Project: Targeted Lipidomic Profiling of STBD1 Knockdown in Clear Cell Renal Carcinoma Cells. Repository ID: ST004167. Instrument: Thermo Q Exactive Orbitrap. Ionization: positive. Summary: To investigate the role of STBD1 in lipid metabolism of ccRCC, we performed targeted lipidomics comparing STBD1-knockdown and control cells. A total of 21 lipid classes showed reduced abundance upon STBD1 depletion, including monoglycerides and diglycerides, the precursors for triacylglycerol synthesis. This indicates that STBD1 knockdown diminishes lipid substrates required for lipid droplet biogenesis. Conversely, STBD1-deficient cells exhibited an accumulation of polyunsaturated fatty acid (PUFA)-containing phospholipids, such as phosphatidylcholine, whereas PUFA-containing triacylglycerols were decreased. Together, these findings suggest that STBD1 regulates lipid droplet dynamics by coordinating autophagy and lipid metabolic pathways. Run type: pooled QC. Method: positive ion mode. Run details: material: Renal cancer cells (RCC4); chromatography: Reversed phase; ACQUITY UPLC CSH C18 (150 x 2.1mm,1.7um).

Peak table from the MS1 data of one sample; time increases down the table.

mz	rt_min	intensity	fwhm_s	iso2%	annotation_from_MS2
432.2379	0.97	2.0e8	9	4
281.1381	0.97	5.8e7	10	-	C15H21O5+
516.3319	0.97	3.0e7	11	8
295.1175	0.97	2.2e7	10	-	C15H19O6+
846.4420	0.97	2.0e7	7	18
488.3006	0.97	1.6e7	11	-	C28H42NO6+
376.2591	0.97	8.5e6	7	-
461.2724	0.97	8.4e6	14	-
414.2125	0.97	6.3e6	7	-
381.8318	0.97	6.0e6	9	-
473.2645	0.97	3.5e6	7	-
382.7168	0.97	2.4e6	9	-
279.1224	0.97	2.4e6	10	-	C15H19O5+
452.0281	0.97	2.2e6	9	-
397.2008	0.99	2.1e7	9	-	C24H29O5+
460.2524	0.99	3.3e6	14	-
277.1069	0.99	3.0e6	12	-	C15H17O5+
399.1717	0.99	3.0e6	7	-
416.2294	0.99	2.8e6	9	-
851.3971	1.01	5.1e6	7	-
458.2535	1.01	4.7e6	9	-	C26H36NO6+
454.3117	1.01	2.2e6	9	-
318.3000	1.02	1.5e8	9	2
502.3161	1.02	5.0e7	11	-
437.1932	1.02	2.7e7	13	-
446.2535	1.02	1.4e7	14	-	C25H36NO6+
340.2822	1.02	2.9e6	8	-
407.3560	1.02	2.4e6	6	-
564.1934	1.02	1.7e6	5	-
362.3261	1.04	3.4e7	7	-
460.2689	1.04	2.5e7	14	-
406.3524	1.04	5.3e6	9	-
384.3082	1.04	2.0e6	8	-
703.2134	1.04	1.6e6	6	-
274.2737	1.05	3.3e8	9	2
701.0113	1.05	4.1e6	5	-
688.4779	1.05	2.0e6	5	-
785.9900	1.05	1.9e6	6	-
274.8130	1.05	1.9e6	4	-
294.3975	1.05	1.7e6	6	-
256.1465	1.05	1.4e6	5	-
474.2848	1.08	2.4e7	14	-	C27H40NO6+
459.2484	1.08	1.1e7	14	-
644.4524	1.08	9.2e6	5	-
447.2568	1.08	4.3e6	14	-
429.2273	1.08	2.0e6	7	-
350.5965	1.08	1.1e6	4	-
230.2476	1.09	1.6e7	7	-
334.2948	1.09	6.2e6	7	-
288.2896	1.09	9.4e5	10	-
290.2687	1.12	2.0e7	8	-
214.2527	1.12	1.7e6	7	-
304.2996	1.14	7.3e6	9	-	C21H38N [M]+
286.3101	1.14	1.3e6	7	-
256.2632	1.19	3.9e6	6	-	C16H34NO+
272.2582	1.19	3.6e6	6	-
434.3838	1.22	8.9e5	8	-
390.3574	1.24	7.3e6	8	4
412.3395	1.24	1.6e6	8	-
346.3313	1.27	3.6e7	8	3
368.3133	1.27	1.9e6	11	-
302.3051	1.29	1.1e8	9	2
258.2789	1.34	6.4e6	8	2
318.3001	1.40	3.9e6	10	2
332.3310	1.45	2.1e6	8	3
354.3365	1.53	1.6e6	10	3	C22H44NO2+
300.2897	1.53	8.9e5	10	-
418.3889	1.64	2.9e6	10	4
374.3627	1.67	1.3e7	8	3
396.3447	1.67	1.4e6	8	-
330.3364	1.69	4.3e7	9	2
284.3310	1.69	1.8e6	9	-
444.4047	1.75	1.6e6	10	5
400.3784	1.77	7.6e6	11	4
342.3728	1.77	1.7e6	10	-
485.2897	1.77	9.6e5	10	-	C29H41O6+
286.3102	1.80	4.3e6	8	-
496.3397	1.80	3.2e6	9	5	LPC 16:0, C24H50NO7P [M+H]+
526.4315	1.80	1.0e6	11	-	C27H60NO8+
356.3521	1.82	2.6e7	9	3	C22H46NO2+
531.2741	1.85	9.2e6	11	8
618.3792	1.85	2.2e6	11	8
522.3557	1.85	2.0e6	16	-	LPC 18:1, C26H52NO7P [M+H]+
632.3947	1.85	1.5e6	11	11
548.3008	1.85	1.5e6	9	9
529.3994	1.88	5.3e7	9	5
551.3813	1.88	1.1e7	9	5
528.3933	1.88	3.3e6	9	-
567.3554	1.88	2.8e6	8	8
346.3315	1.88	2.1e6	9	-
388.3419	1.90	1.1e6	8	-
344.3158	1.93	1.8e6	8	-
465.4529	1.93	1.3e6	14	6
487.3524	1.96	3.8e6	9	5
675.2612	1.98	2.2e6	11	10
637.3055	2.01	2.5e7	11	8
654.3320	2.01	2.0e7	9	8
738.4257	2.01	5.0e6	11	10
659.2871	2.01	4.8e6	11	8
724.4102	2.01	3.4e6	9	10
682.3654	2.01	3.3e6	11	10
696.3792	2.01	2.7e6	11	-
681.3428	2.01	2.5e6	11	-
668.3476	2.01	2.4e6	11	10
1295.5871	2.01	1.3e6	8	28
710.3945	2.01	1.0e6	9	10
700.3137	2.01	9.2e5	9	10
402.3943	2.33	2.7e6	10	4
358.3679	2.39	1.1e7	10	3	C22H48NO2+
524.3718	2.52	2.0e6	11	6	LPC 18:0, C26H54NO7P [M+H]+
270.3156	2.72	1.4e6	11	2	C18H40N+
372.3475	2.77	1.6e6	10	2	C22H46NO3+
691.5301	2.82	1.1e6	8	10
228.1959	2.88	2.8e6	10	-	C13H26NO2+
408.3086	2.91	4.3e6	10	4
250.1777	2.91	1.5e6	10	-
424.2825	2.91	1.1e6	10	7
408.3086	3.15	1.3e6	10	-
228.1958	3.18	1.5e6	10	-	C13H26NO2+
413.3239	3.21	2.2e6	8	4
558.4375	4.07	9.3e5	11	10
747.5924	4.15	1.1e6	10	11
716.4012	4.23	1.9e6	11	17
413.2662	4.33	5.5e6	11	4
456.4413	4.47	3.3e6	10	5
621.3104	4.77	1.1e7	11	8	C33H51O7P2+
722.4307	4.77	7.9e6	11	11
643.2922	4.77	6.0e6	11	8
638.3370	4.77	4.6e6	11	8
708.4150	4.77	3.4e6	11	11
659.2661	4.77	1.4e6	11	9
666.3709	4.77	1.4e6	11	10
665.3478	4.77	1.3e6	11	-
680.3852	4.77	1.1e6	11	-
652.3525	4.77	1.1e6	11	9
473.3184	4.96	1.1e6	10	6
368.4254	5.09	1.2e6	10	4
338.3416	5.57	7.0e6	8	3	C22H44NO+
484.4728	5.87	4.2e6	8	6
484.4726	6.06	3.0e6	6	7
776.2322	6.47	1.1e6	6	52
712.5166	6.50	1.4e6	8	14
670.4675	6.52	1.8e7	8	11	C40H64NO7+
653.4410	6.52	1.1e7	8	10
740.5457	6.52	4.8e6	8	13
754.5613	6.52	4.1e6	8	15
726.5300	6.52	1.7e6	8	14
698.5018	6.52	1.5e6	8	14
711.4940	6.52	1.3e6	10	-
697.4783	6.52	1.2e6	8	-
675.5440	6.85	1.3e6	10	10	C37H75N2O6P [M+H]+
556.5302	6.96	3.5e6	6	8
678.5070	7.01	3.5e6	11	9	C36H72NO8P [M+H]+
445.1201	7.01	2.4e6	10	21
462.1466	7.01	1.8e6	10	23
701.5593	7.04	2.3e6	8	11	C39H77N2O6P [M+H]+
504.4388	7.06	9.1e5	6	9
512.5037	7.23	4.8e7	8	6
704.5223	7.23	3.0e6	16	11	C38H74NO8P [M+H]+
625.5190	7.23	1.9e6	8	9
534.4856	7.23	1.2e6	8	7
694.5225	7.28	9.4e5	6	-
570.5476	7.52	1.2e6	6	7
780.5539	7.66	3.6e6	11	-	C44H78NO8P [M+H]+
698.4989	7.74	1.3e7	6	11	C42H68NO7+
681.4724	7.74	5.6e6	6	12
768.5773	7.74	3.5e6	6	15
782.5930	7.74	2.8e6	6	15
739.5255	7.74	1.4e6	6	-
754.5617	7.74	1.3e6	6	-
755.5599	7.74	1.1e6	8	-
725.5098	7.74	9.9e5	6	-
339.2892	7.79	1.5e6	18	3	C21H39O3+
1046.6599	7.84	2.2e6	6	20
1024.6781	7.84	1.2e6	8	22
715.5822	7.87	1.8e6	6	10
718.5381	7.87	1.5e6	16	-
757.5580	7.87	1.2e6	18	-
570.5473	7.90	1.2e7	7	9
759.5877	7.90	2.3e6	8	10
764.5438	7.90	2.3e6	7	-
742.5610	7.90	1.8e6	8	-
708.5382	7.90	1.5e6	8	-
804.5512	7.90	1.0e6	8	-
786.5259	7.90	9.2e5	10	12
725.5563	8.08	2.3e7	8	9
828.5514	8.08	2.9e6	6	-	C46H80NO8P [M+Na]+
764.5218	8.08	2.1e6	12	23	C43H75NO8P+
741.5285	8.08	1.1e6	11	-
538.5194	8.08	9.6e5	6	-	Cer 34:1;O2, C34H67NO3 [M+H]+
703.5747	8.11	1.7e8	8	11
806.5691	8.11	2.4e7	9	-	C46H81NO8P+
862.6248	8.11	1.4e7	6	15	Hex2Cer 34:1;O2, C46H87NO13 [M+H]+
577.5190	8.11	6.8e6	8	10
884.6070	8.11	4.2e6	8	15
520.5086	8.11	2.8e6	6	-
844.6142	8.11	2.6e6	6	14
730.5380	8.11	1.7e6	12	-	C40H77NO8P+
854.5707	8.11	1.7e6	12	-	C48H82NO8P [M+Na]+
702.5743	8.11	9.6e5	8	-
756.5535	8.14	3.5e6	12	-	PC 34:3, C42H78NO8P [M+H]+
744.5533	8.14	2.6e6	12	15	C41H78NO8P [M+H]+
859.5302	8.14	9.9e5	6	-
836.5433	8.16	5.9e6	7	21	PS 40:6, C46H78NO10P [M+H]+
764.5584	8.16	3.6e6	9	-	PC O-36:6, C44H78NO7P [M+H]+
770.5689	8.16	3.5e6	11	16	C43H81NO8P+
885.5454	8.16	1.3e6	6	-
740.5229	8.16	1.1e6	9	-
832.5848	8.18	2.1e7	9	15	C48H82NO8P [M+H]+
738.6464	8.21	1.3e8	8	11
706.5377	8.21	1.2e8	8	11	C38H77NO8P+
603.5346	8.21	8.9e6	9	9	C39H71O4+
728.5197	8.21	6.4e6	12	-
737.6402	8.21	6.0e6	8	-
880.5905	8.21	2.1e6	9	13	PI 36:2, C45H83O13P [M+NH4]+
863.5643	8.21	2.0e6	9	14
909.5457	8.21	1.7e6	8	20
790.5740	8.21	1.2e6	8	-	C46H81NO7P+
794.5679	8.21	9.9e5	9	-	C45H80NO8P [M+H]+
627.5345	8.23	2.8e7	6	12
760.6282	8.23	9.9e6	11	12
904.5907	8.23	9.5e6	6	14
887.5643	8.23	9.5e6	6	17
369.3513	8.23	1.3e6	9	-
653.5500	8.26	2.1e6	6	-
729.5899	8.26	1.4e6	9	-	C41H82N2O6P+
930.6065	8.26	9.8e5	6	-	PI 40:5, C49H85O13P [M+NH4]+
492.4773	8.31	1.4e6	6	-	Cer 32:1;O2, C32H63NO3 [M+H-H2O]+
532.4702	8.31	1.0e6	8	-
536.1654	8.34	8.4e7	8	31
732.5534	8.34	8.0e7	16	11
754.5352	8.34	1.4e7	14	10
766.5737	8.34	4.8e6	11	13	C44H81NO7P+
584.5612	8.34	3.3e6	8	-
519.1389	8.34	2.3e6	8	30
822.5228	8.34	1.2e6	9	-
503.1075	8.34	1.1e6	8	19
764.5224	8.36	1.8e6	8	-	C43H75NO8P+
770.5097	8.36	1.1e6	9	-
762.5276	8.39	1.5e6	12	-
466.5346	8.39	9.0e5	6	-
782.5689	8.41	2.0e7	9	14
804.5511	8.41	2.8e6	9	-
792.5896	8.41	2.7e6	9	13	PC O-38:6, C46H82NO7P [M+H]+
722.5117	8.44	9.7e6	8	12
577.5188	8.44	1.9e6	9	9	C37H69O4+
744.4936	8.44	1.0e6	8	15	C41H72NNaO7P+
790.5378	8.46	3.1e6	9	15
788.5436	8.46	1.4e6	18	-
808.5847	8.49	2.5e7	10	13
830.5667	8.49	3.0e6	12	-
518.4930	8.49	1.8e6	7	-
924.2696	8.49	9.8e5	6	62
700.5719	8.51	1.7e7	6	11	HexCer 34:1;O2, C40H77NO8 [M+H]+
722.5537	8.51	1.6e7	6	11
682.5613	8.51	8.3e6	6	11
1422.1196	8.51	3.0e6	6	44
520.5089	8.51	2.6e6	6	-	Cer 34:1;O2, C34H67NO3 [M+H-H2O]+
1454.1045	8.51	1.5e6	6	39
538.5195	8.51	1.4e6	6	-
838.5587	8.51	1.1e6	9	-
536.5038	8.51	1.0e6	7	-
705.5902	8.54	3.1e7	7	10	C39H82N2O6P+
834.6005	8.54	7.3e6	10	16	C48H84NO8P [M+H]+
748.5270	8.54	2.4e6	9	16
1480.1185	8.54	1.4e6	7	48
864.6405	8.54	1.2e6	7	-
1427.1384	8.54	1.1e6	6	40
758.5691	8.56	5.8e7	20	13	C42H81NO8P+
727.5721	8.56	6.2e6	9	11
790.5746	8.56	1.8e6	9	-	PC O-38:7, C46H80NO7P [M+H]+
856.5824	8.56	9.0e5	12	-
780.5512	8.61	9.4e6	20	-	C42H80NO8P [M+Na]+
690.5071	8.61	1.3e6	11	12
724.5273	8.64	1.3e6	8	-
540.5350	8.66	3.5e7	8	7
629.5503	8.66	2.8e6	8	13
740.5225	8.69	1.8e6	8	-
784.5848	8.72	4.2e7	17	13
806.5668	8.72	9.1e6	9	-
605.3156	8.72	2.7e6	6	-
717.5899	8.72	1.2e6	8	10	SM 35:1;O2, C40H81N2O6P [M+H]+
716.5226	8.74	3.0e6	15	11	C39H75NO8P+
766.5381	8.77	5.6e6	9	-	C43H77NO8P+
814.5710	8.77	1.2e6	8	-
792.5898	8.80	5.8e6	15	-	PC O-38:6, C46H82NO7P [M+H]+
720.5536	8.80	5.3e6	11	-	C39H79NO8P+
690.5433	8.80	2.6e6	12	-	C38H77NO7P+
792.5541	8.82	1.2e6	9	-	C45H79NO8P+
843.5832	8.82	9.9e5	21	-
818.6042	8.84	2.5e6	11	16
1528.2021	8.84	2.1e6	6	38
1537.1922	8.84	1.2e6	9	36
1151.8988	8.84	1.0e6	7	-
753.6132	8.87	4.4e8	7	11
752.6073	8.87	2.8e7	7	-
775.5947	8.87	2.6e7	12	12
748.5277	8.87	2.0e7	7	13
1506.2198	8.87	1.2e7	6	36
1194.8181	8.87	1.1e7	6	31
1501.1268	8.87	1.9e6	7	45
1505.2167	8.87	1.3e6	7	-
751.6010	8.87	1.1e6	7	-
513.5370	8.89	8.1e7	6	6
531.5476	8.89	4.4e7	6	6
1084.0698	8.89	5.7e6	6	31
512.5309	8.89	5.3e6	6	-
766.5741	8.89	3.2e6	9	-	PC O-36:5, C44H80NO7P [M+H]+
530.5415	8.89	2.3e6	6	-
1306.1372	8.89	2.0e6	7	35
271.3118	8.89	1.7e6	6	-
495.5262	8.89	1.5e6	6	-
814.5603	8.89	1.2e6	9	-
1499.1779	8.89	1.0e6	9	-
770.5099	8.89	9.3e5	9	-
746.5694	8.92	2.8e7	9	11	C41H80NO8P [M+H]+
553.5296	8.92	1.5e7	7	8
692.5587	8.92	1.2e7	9	9	C38H79NO7P+
552.5230	8.92	1.1e6	7	-
702.5877	8.95	4.9e6	6	-
724.5696	8.95	3.7e6	7	13
768.5501	8.95	2.6e6	17	-
540.5351	8.95	1.8e6	7	-
716.5585	8.95	1.7e6	18	-	C40H78NO7P [M+H]+
810.6003	8.97	1.0e7	14	13	C46H84NO8P [M+H]+
742.5380	8.97	3.6e6	9	13	C41H77NO8P+
774.5430	8.97	3.1e6	9	24	C45H77NO7P+
714.5413	8.97	1.1e6	14	-
629.5502	8.99	1.7e6	8	9
832.5829	9.02	1.5e6	17	-
772.5848	9.04	1.4e7	15	17	C43H82NO8P [M+H]+
794.5671	9.04	2.3e6	14	-	C43H82NNaO8P+
766.5383	9.07	5.6e6	8	-	C43H77NO8P+
790.5720	9.12	2.1e6	11	-
736.5697	9.12	1.1e6	6	-
768.5897	9.15	8.3e6	14	-	PC O-36:4, C44H82NO7P [M+H]+
711.5665	9.15	3.4e6	8	11
740.5564	9.17	1.9e6	19	-
816.5878	9.17	1.5e6	13	-
718.5745	9.20	1.2e7	16	10	C40H80NO7P [M+H]+
794.6053	9.20	9.3e6	11	14	C46H84NO7P [M+H]+
605.5505	9.20	7.5e6	8	9	C39H74O5 [M+H-H2O]+
865.5802	9.20	1.7e6	8	14
742.5738	9.20	1.4e6	14	-
882.6061	9.20	1.3e6	8	-
887.5620	9.20	1.1e6	8	15
724.5274	9.23	1.9e7	8	12
798.6005	9.23	2.5e6	9	16	C45H85NO8P+
746.5100	9.23	2.5e6	9	-	C41H74NNaO7P+
674.5119	9.23	1.1e6	9	-
834.6008	9.25	9.1e6	8	-	C48H84NO8P [M+H]+
820.6213	9.25	1.8e6	9	10	C48H86NO7P [M+H]+
856.5830	9.25	1.3e6	9	-
860.6160	9.25	1.2e6	9	-
750.5431	9.28	1.1e7	9	-
772.5271	9.28	1.6e6	9	-
912.6389	9.28	9.7e5	6	-
730.5386	9.31	1.1e6	9	-
731.6063	9.33	3.4e6	9	12	SM 36:1;O2, C41H83N2O6P [M+H]+
858.5979	9.33	1.5e6	9	-
756.5513	9.36	8.2e6	6	-
836.6160	9.36	7.5e6	12	17
744.5900	9.36	7.2e6	14	11
776.5587	9.36	1.1e6	9	-
734.5694	9.38	6.8e7	9	11
631.5663	9.38	9.9e5	11	14	C41H76O5 [M+H-H2O]+
1516.1278	9.41	9.0e5	5	44
782.5669	9.44	1.4e7	15	-	C42H82NNaO8P+
862.6322	9.44	7.5e6	9	15	C50H88NO8P [M+H]+
1494.1477	9.44	3.0e6	6	35
726.5428	9.44	2.9e6	11	12
700.5279	9.44	2.5e6	8	-
760.5853	9.46	5.8e8	9	12	C42H82NO8P [M+H]+
610.1843	9.46	1.6e8	8	38
1520.1633	9.46	2.1e7	8	49
790.5589	9.46	1.4e7	9	69
752.5584	9.46	4.0e6	8	14
1542.1461	9.46	2.2e6	11	55
760.5137	9.49	3.3e6	10	-
1552.1367	9.49	1.2e6	8	-
761.6459	9.49	1.1e6	11	-
605.5500	9.51	2.8e6	10	16	C39H73O4+
706.5736	9.51	1.7e6	10	-
810.6004	9.54	1.6e7	9	-	C46H84NO8P [M+H]+
1546.1794	9.54	1.1e7	9	49
786.6008	9.56	2.4e8	10	13	C44H85NO8P+
520.5090	9.56	2.0e7	7	9	Cer 34:1;O2, C34H67NO3 [M+H-H2O]+
538.5195	9.56	1.2e7	7	8	Cer 34:1;O2, C34H67NO3 [M+H]+
538.5923	9.56	2.8e6	7	-
560.5013	9.56	1.9e6	6	-
494.5660	9.56	1.7e6	6	-
836.6164	9.58	7.0e6	11	18
1572.1962	9.58	4.3e6	9	45
794.6305	9.58	3.6e6	7	-
1568.1610	9.58	1.4e6	12	-
808.5826	9.61	1.2e7	20	-
750.5430	9.61	8.4e6	8	-
770.6058	9.61	4.3e6	15	10
732.5900	9.66	2.5e6	17	-	PC O-33:1, C41H82NO7P [M+H]+
612.5925	9.66	1.7e6	6	-
